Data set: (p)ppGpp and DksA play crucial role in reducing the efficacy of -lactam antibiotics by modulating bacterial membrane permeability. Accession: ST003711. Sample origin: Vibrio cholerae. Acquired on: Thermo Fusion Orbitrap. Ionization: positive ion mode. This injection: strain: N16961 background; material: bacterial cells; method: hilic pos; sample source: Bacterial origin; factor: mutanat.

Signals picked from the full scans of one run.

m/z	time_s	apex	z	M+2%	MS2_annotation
669.9604	444	6.9e4	-	-
561.4836	444	6.7e4	-	-
742.9674	444	6.7e4	-	-
908.4845	444	6.4e4	-	-
960.9650	444	6.1e4	-	-
748.9493	444	6.0e4	-	-
768.4394	444	5.8e4	-	-
284.9725	446	1.8e6	1	7
366.9755	446	9.7e5	1	7
448.9785	446	6.6e5	1	7
530.9816	446	3.9e5	1	-
390.9367	446	1.7e5	-	-
270.9567	446	1.4e5	-	-
554.9428	446	1.4e5	-	-
472.9398	446	1.2e5	-	-
636.9457	446	1.1e5	-	-
546.9558	446	1.1e5	-	-
718.9489	446	1.1e5	-	-
800.9525	446	9.9e4	-	-
628.9589	446	7.5e4	-	-
722.9421	446	7.0e4	-	-
640.9396	446	6.2e4	-	-
202.9693	447	6.8e5	1	7
308.9336	447	2.9e5	-	-
242.9618	447	2.7e5	-	-
132.9050	447	1.2e5	-	-
120.9663	447	1.2e5	-	-
300.9463	447	6.6e4	-	-
144.9275	449	4.3e5	-	-
234.9178	449	2.5e5	-	-
168.9460	449	1.5e5	-	-
274.9103	449	1.4e5	-	-
292.8764	449	7.6e4	-	-
318.9002	449	7.4e4	-	-
218.9433	449	7.0e4	-	-
78.9558	449	6.0e4	-	-
250.8917	451	9.3e4	-	-
184.9200	451	6.5e4	-	-
136.9402	453	6.5e4	-	-
160.9014	454	1.5e5	-	-
393.2861	461	6.5e4	-	-	C21H37N4O3+
130.0863	511	6.2e4	1	-
147.1129	513	1.7e5	1	-
175.1190	518	2.0e5	1	-	Arginine, C6H14N4O2 [M+H]+
130.0976	518	8.6e4	-	-	C5H12N3O+
117.0911	628	7.3e4	-	-
176.8753	632	1.3e5	-	-
157.1700	653	1.1e5	1	-
140.0020	825	8.4e4	-	-
174.1601	924	1.6e5	1	-
200.0230	956	6.0e4	-	-
419.3157	1013	1.1e5	-	-	C26H43O4+
445.1202	1070	1.0e5	-	-
464.1432	1084	2.5e5	1	-
462.1469	1094	1.2e6	-	-
463.1459	1103	3.5e5	-	-
139.1118	1114	8.9e4	-	-	Isophorone, C9H14O [M+H]+
122.0813	1114	6.5e4	-	-
163.1329	1141	6.0e4	-	-
304.2483	1142	7.9e4	-	-	C16H30O4 [M+NH4]+
276.1958	1173	9.5e4	1	-
600.4683	1174	7.0e4	1	-
484.2542	1174	5.9e4	1	-
482.4052	1176	1.4e5	1	-	C25H56NO7+
526.4314	1176	1.3e5	1	-	C27H60NO8+
570.4576	1176	1.2e5	1	-	C29H64NO9+
438.3790	1176	1.2e5	1	-
614.4839	1176	1.1e5	1	-
512.4158	1176	8.6e4	1	-	C26H58NO8+
556.4420	1176	7.6e4	1	-
540.4471	1176	7.2e4	1	-	C28H62NO8+
468.3896	1176	7.2e4	1	-
658.5101	1176	6.9e4	1	-
343.2955	1176	6.9e4	1	-	C19H39N2O3+
584.4733	1176	6.1e4	1	-
279.1591	1178	2.9e5	1	-
149.0234	1178	1.2e5	1	-	C8H5O3+
317.1150	1178	9.1e4	1	-
496.4208	1178	8.2e4	1	-
452.3946	1178	6.0e4	1	-
297.0583	1180	3.7e5	1	19
116.0529	1180	1.2e5	-	-
356.3524	1180	7.0e4	1	-	C22H46NO2+
391.2844	1181	1.3e5	1	-
371.3157	1181	1.2e5	1	-	C22H43O4+
338.3418	1181	6.1e4	1	-
174.1601	1192	3.2e5	1	-	C8H20N3O+
181.1700	1192	6.0e4	1	-
680.4803	1197	2.1e5	1	12
663.4538	1197	8.6e4	1	11
721.5069	1197	7.3e4	1	12	C44H70N2O4P+
195.1856	1197	5.9e4	1	-	C12H23N2+
532.4395	1199	2.6e5	1	5
553.3689	1199	1.6e5	1	10
242.2844	1217	1.2e6	1	2	Tetrabutylammonium, C16H36N [M]+
130.1591	1251	6.3e4	1	-
